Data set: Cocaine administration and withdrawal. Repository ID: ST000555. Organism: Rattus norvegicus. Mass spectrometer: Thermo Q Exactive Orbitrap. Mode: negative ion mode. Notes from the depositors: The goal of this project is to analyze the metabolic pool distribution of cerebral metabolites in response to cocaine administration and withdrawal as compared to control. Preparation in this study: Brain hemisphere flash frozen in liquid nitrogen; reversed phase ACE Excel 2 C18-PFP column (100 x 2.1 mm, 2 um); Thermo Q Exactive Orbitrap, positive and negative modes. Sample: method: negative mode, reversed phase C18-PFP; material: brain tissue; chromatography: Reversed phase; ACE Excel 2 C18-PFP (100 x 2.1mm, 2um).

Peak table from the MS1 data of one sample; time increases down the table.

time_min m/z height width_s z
0.83 221.1 7.2e3 3 -
0.84 341.0 4.0e4 3 -
0.84 658.1 2.1e4 4 1
0.84 425.1 1.7e4 3 -
0.84 424.4 1.1e4 3 -
0.84 146.0 9.3e3 2 -
0.84 760.1 8.2e3 2 -
0.84 845.0 7.5e3 4 1
0.84 525.1 7.0e3 2 1
0.84 201.2 6.4e3 2 -
0.84 396.1 6.0e3 2 -
0.84 548.9 1.7e4 3 1
0.84 383.2 1.5e4 3 -
0.85 771.1 1.3e4 2 1
0.86 601.2 1.8e4 5 1
0.86 892.9 1.5e4 2 1
0.87 197.1 4.2e4 2 1
0.87 700.1 1.3e4 2 1
0.87 620.0 9.9e3 3 1
0.87 325.2 1.2e4 2 1
0.87 292.2 1.2e4 2 1
0.87 194.1 1.1e4 5 -
0.88 174.1 1.4e4 2 -
0.89 222.1 3.1e4 2 1
0.89 236.1 1.1e4 2 -
0.89 238.1 7.0e3 2 -
0.90 215.2 1.7e4 2 -
0.90 206.1 1.4e4 2 -
0.90 756.1 6.7e3 3 1
0.90 276.0 9.9e3 2 -
0.91 359.1 1.7e4 3 1
0.91 246.2 1.6e4 3 1
0.91 142.1 6.8e3 3 -
0.93 235.0 4.1e4 2 -
0.93 172.1 2.5e4 2 -
0.93 262.0 1.9e4 2 1
0.93 387.0 1.4e4 2 1
0.93 217.2 1.4e4 3 1
0.93 838.3 1.4e4 3 1
0.93 306.1 9.0e3 3 -
0.93 248.1 8.5e3 2 -
0.93 237.1 6.3e3 3 -
0.93 228.2 5.8e3 3 -
0.93 233.0 5.4e4 2 -
0.93 108.0 1.5e4 2 1
0.93 763.2 1.4e4 8 -
0.93 533.0 9.1e3 3 -
0.93 883.2 6.3e3 2 1
0.94 385.0 1.1e4 2 -
0.94 296.2 8.3e3 3 -
0.94 604.9 7.0e3 3 -
0.95 318.1 1.6e4 2 1
0.95 765.1 1.1e4 2 1
0.95 310.2 6.9e3 2 -
0.96 278.1 1.3e4 2 1
0.96 797.9 9.4e3 2 -
0.97 764.2 6.1e3 4 -
0.98 199.1 1.1e4 2 -
0.98 196.1 1.6e4 2 -
0.98 606.1 1.5e4 2 1
0.98 146.1 9.0e3 2 -
0.98 309.1 8.2e3 2 -
0.98 380.9 6.7e3 2 -
0.98 229.1 6.4e3 2 -
0.99 346.2 8.7e3 2 1
1.00 265.1 1.7e4 2 1
1.01 201.1 4.1e4 4 1
1.01 826.2 1.5e4 2 -
1.01 817.1 1.4e4 2 1
1.01 205.1 1.3e4 2 1
1.01 867.1 3.3e4 2 1
1.01 949.1 1.8e4 2 1
1.01 187.1 1.1e4 2 -
1.01 870.9 8.5e3 4 1
1.02 245.2 1.6e4 3 -
1.02 509.9 9.3e3 2 -
1.02 892.2 7.0e3 2 1
1.03 971.2 2.0e4 2 1
1.03 531.9 1.2e4 2 -
1.03 193.1 1.0e4 2 -
1.03 589.1 9.6e3 1 1
1.03 611.0 8.2e3 3 -
1.03 453.0 6.6e3 2 1
1.04 487.0 2.1e4 3 1
1.04 236.1 1.9e4 3 1
1.04 407.9 1.6e4 2 1
1.04 336.1 9.4e3 2 -
1.04 417.9 8.4e3 2 -
1.05 363.0 4.7e4 2 1
1.05 548.9 1.4e4 2 1
1.05 469.9 6.4e3 2 -
1.05 372.1 2.4e4 2 1
1.05 909.0 8.0e3 3 1
1.06 424.8 8.9e3 3 1
1.06 342.1 7.3e3 3 -
1.06 333.1 6.2e3 2 -
1.07 192.0 4.0e4 2 -
1.07 147.1 1.3e4 1 -
1.07 291.2 7.8e3 3 1
1.07 249.1 7.7e3 2 1
1.07 102.0 6.0e3 3 -
1.08 299.1 1.7e4 2 -
1.08 817.0 1.5e4 3 1
1.08 259.1 1.2e4 2 1
1.08 310.1 1.1e4 2 1
1.08 167.0 6.7e3 3 -
1.08 445.2 6.7e3 2 -
1.09 302.9 3.0e4 2 1
1.09 300.0 2.6e4 2 1
1.09 628.1 2.6e4 2 1
1.09 631.0 1.7e4 2 1
1.09 154.1 1.5e4 2 -
1.09 196.1 9.1e3 2 -
1.09 318.2 8.5e3 2 1
1.09 630.2 8.4e3 1 -
1.09 329.2 7.7e3 3 -
1.09 533.1 5.6e3 2 1
1.09 978.3 3.4e4 2 -
1.09 397.0 3.3e4 2 1
1.09 230.1 2.1e4 2 1
1.09 625.1 1.8e4 1 1
1.09 622.0 1.2e4 2 1
1.09 262.2 1.1e4 2 1
1.09 345.1 9.5e3 2 1
1.09 296.4 5.8e3 4 1
1.09 729.1 5.7e3 2 1
1.09 100.1 5.7e3 2 -
1.10 394.1 3.3e4 2 1
1.10 357.1 2.9e4 6 -
1.10 215.1 1.0e4 3 -
1.11 245.1 3.6e4 2 1
1.11 376.2 1.7e4 2 -
1.11 413.2 1.4e4 6 -
1.11 767.1 8.7e3 4 1
1.12 217.0 1.4e4 3 -
1.12 145.0 9.6e3 2 -
1.12 402.2 6.4e3 3 -
1.13 347.0 2.1e4 2 1
1.13 253.1 2.0e4 3 -
1.13 121.0 1.9e4 3 -
1.13 271.1 7.3e3 3 -
1.13 242.0 1.6e4 2 -
1.13 925.2 1.5e4 12 -
1.14 254.1 1.6e4 2 -
1.15 165.0 4.8e4 5 1
1.15 413.9 6.3e3 4 -
1.16 377.2 4.4e4 3 1
1.16 362.1 2.3e4 2 1
1.16 791.3 1.9e4 3 1
1.16 791.8 8.3e3 4 -
1.18 299.1 4.9e4 2 1
1.19 276.1 2.2e4 5 -
1.19 251.2 6.8e3 2 1
1.20 355.1 7.4e3 3 -
1.21 413.2 1.1e4 2 1
1.21 767.1 7.9e3 3 1
1.21 233.1 6.7e3 2 1
1.21 665.1 6.4e3 3 -
1.21 926.2 6.1e3 12 -
1.21 577.2 1.2e4 2 1
1.21 286.1 8.8e3 2 -
1.21 849.0 8.6e3 3 1
1.21 277.1 8.2e3 3 -
1.24 995.9 1.2e4 3 1
1.24 542.0 9.2e3 3 1
1.24 248.1 8.7e3 2 1
1.25 216.1 1.9e4 3 1
1.25 359.1 1.2e4 3 1
1.25 203.1 9.8e3 2 1
1.25 361.1 2.0e4 3 1
1.26 180.1 7.9e3 3 -
1.27 405.2 1.3e4 2 1
1.29 929.1 7.2e3 5 1
1.29 544.2 1.6e4 2 1
1.29 358.1 1.3e4 4 -
1.30 494.2 2.6e4 4 -
1.31 223.0 5.2e4 2 1
1.31 206.1 1.0e4 3 -
1.31 329.2 6.6e3 3 -
1.31 747.1 5.9e3 7 -
1.31 485.0 5.8e3 2 -
1.32 245.2 4.4e4 2 1
1.32 466.0 8.1e3 2 1
1.32 495.0 1.2e4 3 -
1.32 109.0 6.7e3 2 -
1.33 230.1 1.1e4 2 -
1.33 461.2 8.3e3 2 1
1.33 210.1 6.2e3 2 -
1.34 335.1 1.3e4 2 -
1.34 396.2 6.8e3 2 -
1.35 149.0 3.3e4 2 1
1.35 575.3 2.9e4 2 1
1.35 336.3 7.5e3 2 -
1.36 337.1 1.5e4 2 1
1.37 398.2 2.3e4 2 1
1.37 137.0 1.2e4 2 -
1.37 656.9 1.1e4 2 1
1.37 582.3 6.7e3 3 1
1.37 491.3 5.7e3 3 1
1.37 738.1 4.5e4 2 -
1.37 656.3 3.5e4 2 -
1.37 370.1 3.0e4 2 1
1.37 273.1 1.2e4 2 -
1.38 385.2 2.2e4 2 1
1.38 802.6 2.1e4 2 -
1.38 473.1 8.4e3 2 1
1.39 344.2 5.0e4 2 1
1.39 883.8 3.5e4 3 -
1.39 964.6 1.5e4 1 1
1.39 515.1 1.3e4 1 -
1.39 841.4 1.0e4 2 1
1.39 821.1 7.9e3 2 1
1.39 983.5 5.9e3 3 -
1.40 581.3 1.2e4 2 -
1.40 579.1 1.1e4 2 1
1.40 957.7 1.1e4 3 -
1.40 148.1 1.0e4 2 -
1.40 224.1 6.5e3 2 -
1.40 545.2 5.7e3 2 -
1.40 858.0 3.8e4 2 1
1.40 188.1 3.4e4 2 1
1.40 401.2 3.3e4 2 1
1.40 358.2 1.6e4 2 -
1.40 116.1 1.5e4 2 -
1.40 661.9 8.5e3 3 1
1.41 274.1 1.8e4 2 -
1.41 556.3 1.1e4 3 -
1.41 340.2 6.5e3 2 -
1.42 260.1 4.2e4 2 1
1.42 215.1 6.0e3 2 -
1.43 194.1 3.8e4 2 1
1.43 225.1 1.6e4 2 1
1.43 546.1 8.7e3 2 -
1.43 503.9 6.8e3 2 -
1.43 520.0 6.6e3 2 -
1.43 472.3 6.5e3 4 -
1.43 386.2 3.5e4 2 1
1.43 155.1 1.9e4 2 1
1.43 149.1 1.4e4 2 1
1.43 495.1 1.4e4 2 1
1.43 289.0 1.2e4 2 -
1.43 906.3 9.8e3 4 -
1.43 472.2 6.6e3 4 -
1.43 283.2 6.5e3 4 -
1.43 341.1 6.5e3 2 -
1.43 190.1 6.4e3 2 -
1.43 643.0 5.7e3 2 -
1.44 329.1 3.8e4 2 1
1.44 197.1 1.2e4 3 -
1.44 482.1 8.0e3 2 -
1.44 113.1 7.8e3 3 -
1.44 399.2 7.7e3 2 -
1.44 412.1 7.5e3 2 1
1.44 396.2 7.2e3 2 -
1.44 370.2 6.6e3 2 -
1.44 201.2 6.4e3 2 -
1.44 306.2 6.4e3 2 -
1.44 527.3 6.3e3 2 -
1.44 281.2 6.0e3 3 -
1.45 423.0 4.7e4 2 1
1.45 375.1 2.0e4 2 -
1.45 417.2 1.2e4 3 1
1.45 404.2 9.3e3 2 -
1.45 376.1 8.5e3 3 -
1.45 238.1 5.9e3 2 -
1.45 461.4 2.8e4 2 -
1.45 381.2 2.2e4 2 -
1.45 553.3 1.7e4 2 -
1.45 298.1 1.1e4 2 -
1.45 173.2 7.6e3 2 -
1.45 996.9 6.5e3 4 -
1.46 528.9 2.8e4 2 1
1.46 88.1 9.9e3 2 -
1.46 551.1 8.0e3 2 -
1.46 341.9 6.1e3 3 -
1.46 772.0 6.0e3 1 -
1.47 374.2 2.5e4 1 -
1.47 678.2 1.7e4 2 1
1.47 146.1 1.3e4 2 -
1.47 116.1 1.2e4 2 -
1.47 459.2 1.1e4 2 -
1.47 380.2 9.4e3 2 -
1.47 371.2 8.4e3 2 -
1.47 346.0 7.8e3 3 -
1.47 578.0 6.6e3 3 -
1.47 680.1 6.1e3 2 -
1.47 460.1 5.8e3 3 -
1.47 125.1 7.8e3 3 -
1.48 454.2 2.7e4 2 1
1.48 501.2 2.6e4 2 1
1.48 290.1 2.3e4 2 1
1.48 711.9 9.2e3 2 -
1.48 490.1 6.9e3 4 -
1.48 331.2 6.7e3 2 -
1.49 160.0 2.3e4 2 -
1.49 400.0 1.4e4 2 1
1.49 317.1 7.5e3 2 -
1.50 236.1 1.5e4 2 1
1.50 453.3 1.0e4 2 -
1.50 224.1 1.0e4 3 -
1.50 272.2 7.5e3 2 -
1.50 469.5 6.1e3 1 -
1.50 243.1 2.7e4 2 -
1.50 987.1 6.8e3 3 -
1.51 221.2 2.8e4 2 -
1.51 465.2 1.0e4 2 -
1.51 256.2 9.6e3 2 -
1.51 244.1 8.9e3 2 -
1.51 440.2 8.3e3 2 -
1.52 279.2 6.2e3 2 -
1.53 324.2 2.8e4 1 1
1.53 167.0 2.6e4 3 1
1.53 350.1 1.6e4 4 1
1.53 289.1 1.1e4 3 -
1.53 301.1 1.0e4 2 -
1.53 530.9 9.0e3 2 1
1.53 419.2 8.2e3 2 -
1.53 475.2 7.7e3 2 -
1.53 700.1 6.1e3 5 -
1.53 541.0 5.7e3 4 1
1.54 302.1 7.0e3 2 -
1.54 229.1 6.9e3 3 -
1.54 623.0 6.4e3 3 1
1.54 274.1 2.2e4 2 -
1.54 259.2 1.7e4 2 1
1.54 206.1 1.3e4 2 -
1.54 476.3 1.0e4 2 -
1.55 257.1 3.0e4 2 -
1.55 663.1 8.9e3 2 -
1.55 427.2 8.8e3 2 -
1.55 833.2 8.1e3 3 -
1.55 305.2 7.5e3 1 -
1.55 228.1 6.8e3 2 -
1.55 627.0 6.5e3 3 -
1.55 973.0 6.4e3 2 -
1.56 567.2 1.9e4 2 -
1.56 810.9 1.6e4 3 1
1.56 294.2 1.2e4 2 -
1.56 681.2 9.0e3 3 1
1.56 719.3 8.2e3 3 -
1.56 736.1 7.4e3 2 1
1.56 695.2 6.5e3 3 -
1.57 835.1 1.6e4 2 1
1.57 444.2 1.0e4 1 -
1.57 712.2 6.7e3 3 1
1.57 135.0 5.1e4 2 1
1.57 542.9 4.0e4 2 1
1.57 802.2 2.5e4 2 -
1.57 330.1 1.9e4 2 -
1.57 597.8 1.6e4 2 -
1.57 825.1 1.6e4 3 1
1.57 307.1 9.8e3 2 -
1.57 865.9 7.4e3 2 1
1.58 420.2 1.4e4 2 1
1.58 557.2 9.9e3 3 1
1.58 208.1 9.6e3 2 -
1.58 858.8 7.7e3 3 -
1.58 634.0 5.9e3 2 -
1.59 429.1 5.1e4 2 1
1.59 697.0 3.3e4 1 1
1.59 229.1 1.7e4 3 1
1.59 264.2 7.9e3 3 1
1.59 987.0 6.4e3 2 1
1.60 567.0 2.9e4 2 1
1.60 664.0 1.7e4 1 1
1.60 434.1 7.8e3 10 -
1.60 591.2 7.6e3 3 -
1.60 971.3 6.4e3 3 1
1.60 372.1 2.2e4 2 1
1.60 369.1 2.0e4 2 1
1.60 761.0 1.8e4 2 -
1.60 452.1 1.0e4 13 -
1.60 592.2 7.1e3 2 1
1.61 977.8 2.4e4 2 1
1.61 435.1 1.2e4 3 -
1.61 243.2 6.7e3 2 -
1.61 288.1 6.4e3 3 -
1.62 694.9 2.8e4 2 1
1.62 259.2 2.7e4 2 1
1.62 870.1 1.5e4 2 1
1.62 587.2 1.4e4 3 1
1.62 896.0 1.3e4 2 1
1.62 768.8 1.1e4 3 -
1.62 663.1 7.6e3 2 -
1.62 322.2 7.1e3 2 -
1.62 150.0 6.0e3 1 -
1.63 170.0 3.9e4 2 -
1.63 316.2 1.5e4 2 -
1.63 882.0 8.2e3 3 -
1.63 126.1 7.8e3 3 -
1.63 770.2 7.3e3 2 1
1.63 383.2 1.9e4 2 -
1.63 341.1 7.1e3 2 1
1.64 393.1 1.2e4 3 -
1.64 217.1 1.0e4 2 -
1.64 187.1 8.0e3 2 -
1.65 251.2 1.2e4 2 -
1.65 419.2 1.1e4 1 1
1.65 325.2 1.0e4 2 -
1.65 445.2 9.2e3 3 1
